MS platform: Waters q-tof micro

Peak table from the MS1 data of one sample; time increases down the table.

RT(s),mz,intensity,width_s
247,191.179,3.1e3,2
247,829.552,2.3e3,2
247,688.511,2.0e3,2
247,847.619,1.5e3,3
247,409.383,5.1e3,2
247,821.526,3.3e3,3
247,755.528,2.9e3,3
247,729.568,1.4e3,1
247,846.541,7.5e3,4
247,750.557,3.5e3,3
247,898.553,2.8e3,11
248,880.586,9.4e3,5
248,714.544,5.2e3,1
248,774.536,3.0e3,3
248,678.544,3.6e3,4
248,714.509,6.4e3,4
248,579.525,4.5e3,4
248,774.544,3.7e3,5
248,760.516,3.3e3,5
248,761.534,2.3e3,3
248,796.507,1.8e3,5
248,815.564,1.8e3,3
248,814.568,4.9e3,5
248,551.503,4.7e3,3
248,615.533,3.9e3,4
248,859.527,3.5e3,3
248,751.558,1.9e3,1
249,586.439,7.2e3,2
249,752.553,9.3e3,2
249,812.527,7.4e3,3
249,786.510,5.7e3,2
249,857.583,3.4e3,2
249,885.547,2.7e3,3
249,816.583,2.7e3,3
249,770.496,2.4e3,4
249,780.542,2.0e3,2
249,798.587,2.0e3,7
249,776.581,2.0e3,4
249,780.589,1.9e3,3
249,625.513,1.7e3,3
